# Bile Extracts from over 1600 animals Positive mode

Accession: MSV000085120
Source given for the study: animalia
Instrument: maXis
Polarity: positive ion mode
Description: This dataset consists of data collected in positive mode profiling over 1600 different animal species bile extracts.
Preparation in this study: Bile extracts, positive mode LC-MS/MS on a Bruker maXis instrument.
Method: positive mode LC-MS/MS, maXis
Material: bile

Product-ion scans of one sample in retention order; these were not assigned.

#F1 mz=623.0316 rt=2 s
168.0052: 3; 247.9335: 3; 269.9409: 4; 274.9330: 4; 287.9465: 5; 289.9434: 9;
291.9353: 5; 309.9519: 4; 329.9590: 4; 331.9531: 14; 333.9516: 5; 351.9597: 9;
352.9459: 3; 353.9557: 5; 373.9616: 5; 391.9774: 4; 393.9703: 23; 395.9643: 4;
411.9824: 4; 413.9758: 17; 415.9735: 16; 455.9877: 23; 457.9805: 7; 475.9934: 26;
477.9893: 41; 478.9852: 5; 540.0060: 100; 541.0092: 11; 558.0170: 33; 559.0204: 4;
623.0311: 91

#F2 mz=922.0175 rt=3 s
304.2601: 3; 358.9817: 4; 644.0123: 5; 726.3791: 3; 742.7252: 4; 922.0106: 100

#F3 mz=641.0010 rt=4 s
517.9973: 28; 601.9581: 24; 602.0242: 100; 603.0446: 21; 630.9672: 16

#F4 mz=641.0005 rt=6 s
455.9692: 14; 484.9550: 13; 540.9993: 13; 582.0423: 14; 601.9532: 15; 602.0278: 100;
603.0148: 25; 622.0317: 18

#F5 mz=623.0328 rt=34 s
125.9943: 6; 269.9344: 5; 287.9490: 6; 289.9454: 9; 290.9275: 6; 291.9365: 4;
311.9449: 3; 329.9586: 5; 331.9537: 12; 333.9488: 6; 351.9587: 11; 352.9432: 4;
353.9538: 6; 371.9671: 3; 373.9637: 5; 391.9754: 4; 393.9685: 25; 395.9650: 5;
411.9829: 4; 413.9759: 16; 415.9704: 15; 416.9557: 3; 455.9870: 22; 457.9824: 6;
475.9910: 24; 477.9885: 44; 478.9894: 5; 540.0055: 100; 541.0084: 11; 558.0167: 32;
559.0222: 4; 623.0318: 86

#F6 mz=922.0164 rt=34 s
169.9882: 8; 280.0924: 6; 303.1682: 4; 789.9673: 7; 790.0208: 7; 922.0169: 100

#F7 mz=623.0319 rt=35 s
245.9377: 3; 269.9387: 4; 274.9339: 4; 287.9474: 5; 289.9444: 8; 290.9277: 6;
291.9360: 4; 311.9482: 3; 329.9583: 4; 331.9523: 14; 333.9492: 4; 349.9634: 4;
351.9599: 8; 352.9459: 4; 353.9554: 5; 373.9657: 6; 391.9744: 4; 393.9694: 23;
395.9683: 5; 413.9776: 17; 415.9738: 14; 416.9570: 4; 455.9868: 22; 457.9810: 7;
475.9918: 20; 477.9887: 40; 478.9886: 5; 540.0055: 100; 541.0068: 11; 558.0162: 34;
559.0220: 5; 623.0305: 92

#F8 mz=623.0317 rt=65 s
204.9756: 4; 245.9365: 4; 269.9365: 4; 287.9415: 4; 289.9416: 7; 290.9276: 4;
291.9420: 5; 329.9588: 4; 331.9517: 12; 333.9482: 4; 351.9606: 9; 352.9446: 4;
353.9561: 5; 373.9623: 4; 393.9697: 24; 395.9676: 4; 411.9830: 3; 413.9768: 15;
415.9702: 12; 416.9613: 3; 455.9855: 20; 457.9834: 7; 475.9948: 24; 477.9879: 41;
478.9870: 6; 540.0055: 100; 541.0061: 10; 558.0172: 34; 559.0190: 4; 623.0309: 95

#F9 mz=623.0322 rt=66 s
125.9937: 4; 269.9352: 4; 287.9474: 5; 289.9423: 7; 290.9258: 5; 291.9411: 5;
311.9478: 4; 329.9596: 4; 331.9534: 14; 333.9502: 4; 351.9601: 11; 353.9569: 4;
373.9602: 5; 391.9753: 4; 393.9702: 22; 395.9658: 5; 413.9774: 13; 415.9725: 13;
455.9871: 21; 457.9854: 7; 475.9959: 23; 477.9883: 42; 478.9909: 5; 540.0048: 100;
541.0118: 13; 558.0179: 34; 559.0265: 4; 623.0321: 94

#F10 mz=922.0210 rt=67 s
644.0087: 4; 922.0076: 100

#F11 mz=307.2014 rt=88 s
105.0387: 56; 106.0404: 15; 113.0686: 18; 130.0913: 100; 136.0737: 26; 143.0883: 12;
176.1049: 22; 188.0718: 16; 202.1245: 28; 204.1430: 25; 219.1124: 16; 220.0976: 22;
221.0938: 15; 230.1180: 35; 248.0980: 15; 248.1278: 37; 250.0765: 12

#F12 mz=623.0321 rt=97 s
125.9948: 4; 245.9380: 4; 269.9384: 5; 274.9338: 4; 287.9443: 5; 289.9426: 7;
290.9264: 6; 292.9213: 4; 309.9499: 4; 329.9543: 4; 331.9537: 15; 333.9503: 4;
351.9571: 9; 352.9492: 4; 353.9559: 6; 373.9644: 5; 391.9788: 4; 393.9697: 25;
395.9644: 5; 413.9777: 18; 415.9728: 15; 416.9554: 3; 455.9882: 23; 457.9861: 8;
475.9921: 26; 477.9878: 45; 478.9834: 6; 540.0056: 100; 541.0084: 14; 558.0171: 31;
559.0181: 5; 623.0316: 98

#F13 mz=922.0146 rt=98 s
621.9370: 4; 675.8608: 4; 922.0261: 100

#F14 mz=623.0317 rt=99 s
125.9954: 4; 269.9382: 5; 274.9344: 4; 287.9466: 4; 289.9447: 6; 290.9250: 5;
291.9395: 5; 309.9499: 3; 329.9568: 4; 331.9533: 13; 333.9463: 4; 349.9647: 4;
351.9596: 10; 352.9424: 4; 353.9565: 6; 373.9659: 4; 393.9708: 25; 395.9618: 4;
413.9748: 19; 415.9715: 15; 455.9870: 20; 457.9845: 7; 475.9926: 23; 477.9885: 40;
478.9899: 5; 540.0056: 100; 541.0070: 12; 558.0161: 37; 559.0225: 4; 623.0330: 94

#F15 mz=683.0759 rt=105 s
357.0060: 6; 537.3172: 5; 540.0176: 14; 602.0250: 6; 622.0289: 100; 622.9915: 8;
623.0381: 12; 624.0432: 6

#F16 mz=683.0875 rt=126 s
260.1310: 6; 377.1465: 4; 455.9791: 6; 540.0164: 10; 601.9965: 7; 621.7814: 6;
621.9094: 8; 622.0295: 100; 623.0211: 24; 624.0262: 5

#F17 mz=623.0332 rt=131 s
125.9958: 4; 269.9389: 4; 287.9470: 5; 289.9439: 7; 290.9282: 4; 291.9403: 4;
311.9459: 4; 329.9595: 5; 331.9542: 11; 333.9502: 4; 351.9582: 7; 352.9445: 4;
353.9564: 5; 373.9638: 4; 393.9709: 26; 395.9647: 5; 413.9760: 15; 415.9707: 14;
455.9876: 20; 457.9816: 6; 475.9923: 23; 477.9887: 38; 478.9914: 4; 494.0031: 4;
540.0053: 100; 541.0084: 9; 558.0162: 35; 559.0244: 4; 623.0319: 98

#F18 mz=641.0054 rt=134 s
273.0574: 20; 453.1199: 22; 601.8997: 41; 602.0278: 100; 640.9988: 34

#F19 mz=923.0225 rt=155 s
226.0262: 5; 301.0732: 100; 302.0770: 13; 303.0410: 3; 319.0836: 6; 829.0104: 3;
923.0182: 14

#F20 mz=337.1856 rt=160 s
118.0644: 5; 135.0078: 4; 135.0461: 100; 136.0551: 7; 158.1297: 9; 159.0693: 7;
203.9859: 4; 206.1095: 7; 249.1276: 7; 250.1132: 18; 251.1095: 5; 260.1391: 4;
262.0510: 5

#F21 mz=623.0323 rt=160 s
125.9963: 6; 269.9371: 5; 287.9507: 4; 289.9441: 9; 290.9286: 5; 291.9407: 5;
311.9429: 4; 329.9547: 4; 331.9504: 12; 333.9473: 4; 351.9608: 9; 352.9430: 4;
353.9533: 6; 373.9625: 6; 391.9727: 4; 393.9705: 26; 395.9632: 4; 413.9758: 15;
415.9718: 15; 416.9653: 4; 455.9864: 22; 457.9835: 9; 475.9940: 23; 477.9899: 39;
478.9923: 5; 540.0066: 100; 541.0077: 11; 558.0158: 35; 559.0187: 4; 623.0327: 92

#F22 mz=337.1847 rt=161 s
122.0537: 3; 134.9969: 3; 135.0459: 100; 136.0260: 4; 136.0493: 4; 136.0788: 3;
140.1216: 3; 149.0071: 3; 152.0710: 3; 158.1111: 3; 159.0486: 4; 172.0334: 3;
204.1052: 3; 206.1198: 7; 207.1214: 3; 223.1395: 3; 249.1202: 3; 250.1056: 30;
251.1099: 4; 275.1025: 4; 293.1332: 3; 317.1453: 4; 337.1855: 14

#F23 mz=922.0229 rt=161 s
261.1298: 4; 301.0005: 8; 301.0703: 80; 302.0775: 23; 303.0712: 6; 319.0736: 5;
399.1821: 4; 565.9626: 5; 622.0320: 6; 639.0796: 5; 677.9916: 5; 732.8896: 4;
789.9698: 5; 922.0133: 100

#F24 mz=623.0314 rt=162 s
125.9949: 4; 267.9429: 3; 269.9396: 4; 287.9486: 5; 289.9458: 7; 290.9285: 4;
291.9389: 4; 309.9491: 3; 329.9595: 3; 331.9528: 15; 333.9437: 4; 349.9644: 3;
351.9574: 9; 352.9360: 3; 353.9560: 5; 373.9630: 4; 391.9739: 3; 393.9713: 24;
395.9670: 5; 413.9783: 13; 415.9697: 14; 416.9586: 3; 455.9868: 22; 457.9857: 8;
475.9949: 23; 477.9881: 33; 478.9782: 4; 540.0049: 100; 541.0092: 13; 558.0172: 35;
559.0192: 4; 623.0314: 89

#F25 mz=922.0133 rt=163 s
301.0304: 11; 301.0737: 46; 302.0645: 11; 303.0760: 6; 304.0754: 4; 644.0373: 4;
677.9792: 5; 832.2841: 4; 922.0169: 100

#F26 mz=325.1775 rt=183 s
96.0765: 5; 107.0531: 4; 108.0517: 6; 124.0770: 14; 136.0772: 32; 137.0898: 9;
152.0694: 5; 153.0764: 7; 164.0710: 100; 165.0791: 7; 166.0741: 4; 182.0826: 9;
215.0241: 4; 228.0845: 5; 232.9682: 5; 243.0742: 4; 244.1043: 5; 267.2476: 5;
307.9773: 4

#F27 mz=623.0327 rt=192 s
125.9934: 4; 204.9746: 3; 245.9405: 3; 267.9428: 3; 269.9348: 5; 287.9484: 5;
289.9431: 7; 290.9243: 4; 291.9382: 4; 292.9251: 4; 309.9519: 4; 329.9622: 4;
331.9561: 14; 351.9617: 10; 352.9450: 4; 353.9568: 7; 373.9631: 5; 391.9752: 3;
393.9674: 25; 395.9656: 4; 411.9833: 4; 413.9753: 17; 415.9711: 15; 416.9632: 3;
455.9878: 19; 457.9840: 7; 475.9938: 24; 477.9891: 38; 478.9850: 6; 540.0061: 100;
541.0081: 13; 558.0150: 35; 559.0222: 4; 623.0323: 91

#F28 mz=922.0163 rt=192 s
325.8533: 5; 572.2119: 5; 777.2046: 5; 799.8771: 6; 922.0139: 100

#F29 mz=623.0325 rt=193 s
125.9930: 4; 269.9382: 5; 287.9523: 5; 289.9455: 10; 290.9282: 5; 291.9404: 5;
311.9464: 4; 329.9580: 4; 331.9528: 12; 333.9474: 5; 349.9694: 4; 351.9589: 10;
353.9582: 6; 373.9660: 4; 393.9688: 23; 395.9662: 5; 413.9747: 16; 415.9709: 14;
416.9652: 4; 455.9866: 20; 457.9853: 8; 475.9932: 23; 477.9882: 37; 478.9869: 6;
540.0060: 100; 541.0096: 12; 558.0169: 35; 559.0161: 4; 602.0266: 3; 623.0311: 89

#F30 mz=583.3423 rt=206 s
197.0681: 4; 227.1473: 3; 275.1134: 3; 335.2542: 3; 371.2551: 3; 383.2243: 3;
458.3226: 100; 459.2261: 7; 459.2841: 14; 459.3199: 29; 460.3280: 7; 500.3322: 3;
558.0038: 3; 558.9633: 3; 583.3447: 6

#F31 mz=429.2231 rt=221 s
95.0901: 4; 105.0764: 4; 107.0892: 4; 119.0890: 6; 121.0667: 11; 135.1226: 7;
137.1006: 4; 145.1058: 7; 147.1183: 11; 155.0972: 4; 157.1055: 9; 159.1192: 8;
170.1083: 4; 171.1010: 4; 171.1194: 11; 173.1359: 24; 174.1328: 4; 183.1230: 7;
185.1412: 5; 186.1451: 5; 187.1457: 9; 197.1379: 7; 199.1550: 5; 202.1687: 6;
211.1428: 5; 213.1576: 6; 238.1577: 5; 251.1811: 7; 253.1972: 100; 254.1985: 17;
269.1741: 9; 271.2068: 9; 273.1482: 4; 314.1314: 8; 383.2759: 4; 429.2258: 30

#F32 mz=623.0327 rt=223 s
125.9958: 3; 247.9326: 4; 269.9381: 5; 287.9505: 6; 289.9439: 8; 290.9265: 4;
291.9386: 6; 311.9477: 4; 329.9558: 5; 331.9534: 11; 333.9500: 4; 351.9579: 8;
353.9523: 5; 373.9644: 5; 393.9695: 22; 395.9685: 5; 413.9764: 15; 414.9715: 3;
415.9725: 14; 416.9587: 3; 455.9860: 22; 457.9853: 7; 475.9934: 22; 477.9886: 40;
478.9885: 5; 540.0054: 100; 541.0099: 11; 558.0164: 33; 559.0201: 5; 623.0309: 94

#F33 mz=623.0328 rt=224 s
125.9941: 5; 204.9757: 3; 247.9319: 3; 269.9390: 4; 287.9437: 5; 289.9460: 7;
290.9277: 5; 291.9374: 6; 309.9520: 3; 329.9578: 5; 331.9528: 14; 333.9485: 7;
349.9656: 3; 351.9604: 10; 352.9491: 4; 353.9572: 5; 373.9619: 5; 393.9698: 23;
395.9666: 6; 413.9791: 16; 415.9701: 17; 416.9738: 3; 455.9861: 22; 457.9825: 7;
475.9902: 22; 477.9880: 41; 478.9865: 5; 540.0063: 100; 541.0088: 13; 558.0176: 36;
559.0176: 5; 602.0154: 4; 623.0327: 89

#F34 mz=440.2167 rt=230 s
105.0380: 100; 106.0393: 6; 116.0758: 5; 122.0633: 10; 137.0995: 4; 138.0906: 7;
139.1273: 4; 155.0962: 8; 155.1201: 9; 157.1059: 5; 158.0979: 5; 173.0826: 4;
173.1085: 11; 174.0911: 10; 175.0968: 6; 175.1282: 9; 176.1069: 5; 177.1011: 6;
200.1310: 6; 201.1048: 53; 202.1086: 5; 204.1032: 30; 206.1094: 6; 219.1121: 54;
220.0959: 43; 221.0997: 11; 237.1172: 8; 253.1414: 5; 259.1388: 5; 286.1540: 4;
304.1650: 22; 305.1508: 62; 306.1097: 5; 306.1448: 8; 322.1903: 5; 440.2197: 5

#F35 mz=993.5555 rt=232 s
126.0247: 20; 135.1158: 6; 155.0876: 6; 157.1102: 7; 177.1279: 6; 191.1528: 7;
208.0659: 8; 316.1560: 7; 317.2263: 11; 318.2248: 10; 319.2151: 5; 320.2369: 9;
330.1654: 6; 335.1654: 6; 335.2322: 38; 337.2039: 7; 337.2456: 40; 338.2502: 12;
341.1547: 6; 460.2464: 83; 461.2279: 14; 461.2625: 22; 462.2648: 100; 463.2634: 31;
478.1906: 7; 478.2461: 9; 480.1591: 6; 480.1983: 10; 480.2781: 77; 481.2835: 26;
482.2849: 12; 483.2695: 5; 496.2769: 5; 498.2872: 20; 516.2626: 5; 979.7858: 5

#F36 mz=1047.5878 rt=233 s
335.1932: 10; 335.2338: 26; 337.2491: 15; 460.2094: 14; 460.2523: 42; 461.2604: 20;
462.2710: 43; 463.2584: 18; 466.1942: 8; 466.2220: 8; 466.2693: 11; 467.2531: 9;
476.2380: 11; 478.2603: 81; 479.2168: 9; 479.2635: 38; 480.2804: 71; 481.2366: 11;
481.2790: 25; 496.1863: 10; 496.2665: 100; 497.2062: 11; 497.2684: 24; 498.2691: 28;
514.1870: 9; 514.2779: 58; 515.2814: 13; 516.2545: 10; 516.3041: 18; 530.2776: 12;
532.2386: 9; 532.2972: 22; 536.2481: 15; 538.2427: 13; 538.2806: 15; 554.2811: 12

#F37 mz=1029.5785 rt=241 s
337.2516: 5; 462.2666: 54; 463.2682: 14; 464.2644: 4; 478.2607: 14; 479.2646: 4;
480.2767: 43; 481.2804: 13; 482.2735: 3; 496.2713: 33; 497.2735: 9; 498.2870: 36;
499.2900: 9; 500.2849: 3; 514.2819: 100; 515.2845: 28; 516.2933: 30; 517.3018: 8;
1027.5615: 2; 1029.5785: 7

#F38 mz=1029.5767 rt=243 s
335.2340: 4; 337.2515: 6; 460.2477: 9; 461.2552: 3; 462.2667: 62; 463.2710: 21;
464.2658: 6; 478.1281: 2; 478.2619: 57; 479.2619: 16; 480.1842: 4; 480.2744: 52;
481.2796: 15; 482.2772: 4; 496.2697: 85; 497.2735: 25; 498.2878: 39; 499.2924: 12;
500.2747: 2; 514.2832: 100; 515.2838: 26; 516.2946: 32; 517.2959: 8; 518.3030: 2;
1027.5603: 5

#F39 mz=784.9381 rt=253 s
126.0243: 4; 227.1473: 3; 319.2452: 4; 320.2471: 3; 337.2500: 26; 338.2528: 6;
413.2647: 5; 462.2665: 96; 463.2679: 31; 464.2632: 10; 480.2772: 100; 481.1986: 2;
481.2798: 34; 482.2756: 11; 484.2504: 4; 498.2858: 27; 499.2900: 10; 500.2802: 4;
502.2611: 3; 516.2939: 13; 517.2863: 3; 520.2712: 25; 521.2794: 7; 538.2791: 93;
539.2820: 32; 540.2839: 12; 541.2817: 2

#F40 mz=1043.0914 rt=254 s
337.2486: 7; 338.2567: 3; 462.2668: 42; 463.2688: 13; 464.2679: 4; 480.1398: 2;
480.2751: 100; 481.2810: 32; 482.2778: 11; 483.2813: 2; 498.2876: 58; 499.2919: 17;
500.2876: 7; 516.2972: 30; 517.3020: 9; 518.2986: 4; 520.2757: 6; 538.2780: 83;
539.2847: 22; 540.2802: 9; 1013.5828: 3; 1031.3746: 2; 1031.5936: 33; 1032.6023: 21;
1033.6133: 11; 1034.5852: 4; 1035.5865: 3
